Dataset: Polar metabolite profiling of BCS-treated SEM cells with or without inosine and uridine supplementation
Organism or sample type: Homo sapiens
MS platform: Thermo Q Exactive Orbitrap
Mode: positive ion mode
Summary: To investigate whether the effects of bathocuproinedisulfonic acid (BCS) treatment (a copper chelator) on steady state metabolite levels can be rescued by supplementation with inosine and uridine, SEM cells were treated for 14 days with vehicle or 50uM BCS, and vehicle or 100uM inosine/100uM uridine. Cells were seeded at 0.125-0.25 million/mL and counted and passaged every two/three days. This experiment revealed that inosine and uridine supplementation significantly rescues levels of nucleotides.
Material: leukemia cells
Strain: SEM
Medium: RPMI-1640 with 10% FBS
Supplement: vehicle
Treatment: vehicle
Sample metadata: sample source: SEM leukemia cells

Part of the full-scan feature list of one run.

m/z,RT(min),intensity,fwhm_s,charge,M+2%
316.188,0.49,6.4e4,24,-,-
117.102,0.49,6.4e4,84,-,-
268.086,0.51,7.0e4,17,-,-
285.205,0.51,5.2e4,7,-,-
164.067,0.53,6.1e4,18,-,-
293.174,0.53,5.3e4,12,-,-
432.279,0.55,1.1e5,32,-,-
90.091,0.55,6.7e4,46,-,-
258.170,0.55,6.6e4,71,-,-
372.318,0.55,5.6e4,7,-,-
218.211,0.57,2.6e5,26,-,-
620.490,0.57,1.1e5,99,-,-
88.112,0.57,8.9e4,100,-,-
295.153,0.57,7.2e4,14,-,-
230.202,0.57,6.7e4,22,-,-
120.044,0.59,5.8e4,28,-,-
436.341,0.59,5.8e4,27,-,-
222.112,0.59,5.6e4,13,-,-
272.185,0.61,7.4e4,74,-,-
216.159,0.61,7.4e4,88,-,-
651.470,0.61,6.8e4,14,-,-
329.153,0.63,5.9e4,19,-,-
448.363,0.65,6.4e4,72,-,-
686.436,0.67,5.5e4,34,-,-
71.085,0.69,6.1e4,14,-,-
123.040,0.72,8.1e4,69,-,-
290.240,0.72,7.9e4,93,-,-
440.943,0.72,6.0e4,19,-,-
179.107,0.72,5.8e4,45,-,-
343.153,0.72,5.5e4,8,-,-
263.081,0.74,1.7e5,55,-,-
85.076,0.76,4.2e5,7,-,-
151.148,0.76,5.6e4,14,-,-
322.910,0.76,5.2e4,8,-,-
103.087,0.78,1.5e5,13,-,-
72.162,0.78,9.0e4,95,-,-
194.154,0.78,6.5e4,33,-,-
647.412,0.80,6.8e4,14,-,-
648.518,0.80,6.6e4,88,-,-
71.939,0.82,8.9e5,13,-,-
723.512,0.82,8.1e4,81,-,-
211.133,0.84,6.7e4,77,-,-
227.175,0.84,6.4e4,75,-,-
747.570,0.84,5.7e4,10,-,-
439.381,0.84,5.7e4,7,-,-
844.434,0.84,5.4e4,27,-,-
682.421,0.84,5.1e4,28,-,-
151.112,0.86,5.5e4,34,-,-
227.200,0.86,5.3e4,25,-,-
98.984,0.90,6.4e4,23,-,-
71.939,0.92,9.3e5,33,-,-
72.050,0.92,4.2e5,102,-,-
647.401,0.92,1.1e5,69,-,-
270.242,0.92,6.5e4,70,-,-
437.373,0.92,5.5e4,17,-,-
257.222,0.92,5.3e4,8,-,-
295.153,0.94,6.6e4,55,-,-
813.682,0.94,6.5e4,28,-,-
338.157,0.94,5.8e4,22,-,-
162.091,0.94,5.7e4,17,-,-
148.060,0.94,5.6e4,14,-,-
171.102,0.94,5.3e4,13,-,-
398.178,0.94,5.3e4,10,-,-
565.566,0.96,6.9e4,87,-,-
758.567,0.96,5.8e4,18,-,-
322.910,0.96,5.4e4,7,-,-
647.502,0.98,1.2e5,59,-,-
621.439,0.98,9.8e4,97,-,-
533.388,0.98,9.3e4,97,-,-
747.608,0.98,5.6e4,13,-,-
386.326,1.00,6.0e4,22,-,-
306.300,1.00,5.4e4,25,-,-
440.943,1.04,8.5e4,43,-,-
119.081,1.04,8.1e4,6,-,-
85.076,1.06,3.5e5,10,-,-
241.154,1.06,9.1e4,94,-,-
112.076,1.06,7.8e4,87,-,-
380.336,1.08,8.4e4,94,-,-
133.079,1.08,6.7e4,57,-,-
71.086,1.08,6.2e4,18,-,-
127.112,1.08,5.5e4,42,-,-
200.201,1.08,5.4e4,42,-,-
193.122,1.08,5.3e4,40,-,-
113.071,1.08,5.1e4,14,-,-
133.086,1.10,5.7e4,13,-,-
302.244,1.10,5.7e4,35,-,-
169.122,1.10,5.6e4,17,-,-
182.118,1.10,5.3e4,45,-,-
312.126,1.12,8.6e4,83,-,-
368.263,1.12,7.5e4,96,-,-
100.076,1.12,6.3e4,60,-,-
223.096,1.12,6.0e4,57,-,-
277.179,1.12,5.2e4,36,-,-
202.144,1.12,5.2e4,8,-,-
300.201,1.14,1.6e5,52,-,-
135.101,1.14,9.2e4,93,-,-
261.121,1.14,8.7e4,94,-,-
326.305,1.14,5.9e4,41,-,-
312.326,1.14,5.1e4,7,-,-
123.117,1.22,6.7e4,48,-,-
